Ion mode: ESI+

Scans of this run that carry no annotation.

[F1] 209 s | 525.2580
(91.060) 30,
(105.075) 23,
(119.091) 22,
(129.073) 36,
(133.106) 25,
(143.089) 25,
(145.105) 25,
(154.081) 23,
(155.089) 42,
(186.058) 24,
(213.092) 22,
(217.124) 68,
(241.091) 60,
(329.182) 28,
(407.227) 999,
(408.229) 178

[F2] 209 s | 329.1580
(97.104) 107,
(98.009) 58,
(112.025) 68,
(126.004) 403,
(127.011) 146,
(128.020) 185,
(140.020) 999,
(141.023) 85,
(142.018) 48,
(154.035) 261,
(168.053) 508,
(169.054) 68,
(182.068) 263,
(209.879) 205,
(210.879) 83,
(211.878) 56,
(224.116) 726,
(225.117) 92,
(227.886) 92,
(237.149) 175,
(238.150) 29,
(265.145) 95

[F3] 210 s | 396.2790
(70.068) 352,
(83.062) 295,
(110.075) 999,
(110.098) 289,
(121.093) 242,
(122.096) 262,
(142.052) 329,
(149.121) 415,
(174.134) 278,
(190.128) 465,
(192.144) 619,
(226.774) 300,
(249.143) 300,
(263.161) 495,
(265.174) 570,
(293.176) 455,
(308.189) 262,
(321.207) 385,
(322.219) 235,
(336.228) 550,
(337.231) 379,
(390.080) 234

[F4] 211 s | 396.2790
(93.049) 520,
(110.074) 702,
(110.099) 845,
(142.048) 455,
(159.108) 417,
(190.134) 414,
(192.142) 862,
(235.128) 375,
(258.104) 362,
(263.164) 663,
(265.175) 598,
(266.182) 350,
(279.193) 579,
(292.977) 356,
(293.166) 840,
(321.196) 447,
(336.226) 999,
(337.234) 700,
(348.042) 349,
(355.239) 506,
(379.249) 673,
(390.078) 867

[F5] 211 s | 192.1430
(77.041) 121,
(79.057) 91,
(91.057) 182,
(94.071) 82,
(106.069) 404,
(107.053) 68,
(107.078) 158,
(108.087) 66,
(115.056) 294,
(119.075) 117,
(120.084) 794,
(121.091) 292,
(122.100) 226,
(134.100) 999,
(135.103) 106,
(148.115) 225,
(149.119) 84,
(151.058) 66,
(152.062) 131,
(158.102) 57,
(159.101) 90,
(165.073) 239

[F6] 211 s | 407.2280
(83.061) 300,
(86.103) 326,
(93.074) 515,
(96.083) 300,
(107.088) 436,
(121.051) 723,
(126.093) 684,
(136.071) 567,
(142.046) 999,
(153.046) 358,
(164.110) 384,
(182.101) 287,
(192.149) 287,
(217.127) 332,
(220.119) 326,
(223.001) 462,
(232.101) 300,
(237.127) 371,
(254.998) 358,
(309.203) 391,
(350.242) 628,
(390.059) 391

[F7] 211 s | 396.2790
(86.098) 199,
(97.102) 205,
(110.074) 999,
(110.099) 301,
(142.051) 203,
(147.113) 294,
(174.131) 194,
(190.127) 313,
(192.143) 404,
(239.157) 199,
(251.159) 330,
(263.161) 301,
(265.173) 416,
(279.190) 195,
(295.180) 189,
(307.183) 212,
(321.197) 489,
(336.225) 503,
(337.230) 254,
(355.240) 222,
(379.250) 291,
(390.084) 426

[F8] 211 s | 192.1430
(77.046) 76,
(78.987) 79,
(79.057) 191,
(91.058) 99,
(94.067) 89,
(106.068) 309,
(107.077) 138,
(108.086) 65,
(117.066) 73,
(119.075) 149,
(120.085) 639,
(121.092) 174,
(122.101) 190,
(132.086) 68,
(134.100) 999,
(135.108) 73,
(148.115) 127,
(150.061) 73,
(151.053) 265,
(152.065) 86,
(159.106) 115,
(165.084) 86

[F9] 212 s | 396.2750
(95.089) 505,
(110.074) 999,
(121.094) 586,
(122.098) 437,
(134.095) 436,
(159.104) 408,
(174.131) 421,
(192.142) 998,
(249.104) 429,
(258.108) 692,
(263.159) 725,
(265.171) 716,
(279.193) 522,
(293.173) 769,
(305.994) 502,
(307.188) 479,
(309.197) 504,
(321.198) 934,
(322.210) 893,
(336.218) 801,
(337.231) 621,
(379.239) 533

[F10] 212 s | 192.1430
(77.040) 174,
(79.059) 73,
(91.058) 207,
(92.052) 90,
(94.068) 89,
(106.067) 403,
(107.053) 207,
(107.077) 297,
(108.083) 214,
(117.074) 72,
(118.066) 323,
(119.076) 142,
(120.084) 999,
(121.091) 310,
(122.099) 298,
(133.092) 110,
(134.100) 996,
(135.045) 97,
(148.115) 178,
(149.124) 213,
(159.106) 105,
(165.075) 158

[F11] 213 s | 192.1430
(77.041) 61,
(79.058) 106,
(91.057) 149,
(93.057) 45,
(94.070) 74,
(103.059) 49,
(105.074) 55,
(106.068) 496,
(107.055) 106,
(107.075) 287,
(109.083) 58,
(118.067) 212,
(119.077) 129,
(120.084) 914,
(121.091) 333,
(122.099) 174,
(132.081) 174,
(134.100) 999,
(135.106) 194,
(149.121) 140,
(150.126) 101,
(152.066) 48

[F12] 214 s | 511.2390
(91.058) 46,
(105.073) 86,
(107.088) 21,
(117.075) 50,
(128.063) 26,
(129.072) 49,
(131.091) 41,
(143.090) 36,
(145.108) 22,
(155.088) 41,
(167.086) 23,
(168.097) 21,
(213.097) 22,
(217.120) 117,
(241.088) 99,
(329.177) 20,
(407.226) 999,
(408.231) 276,
(409.235) 24
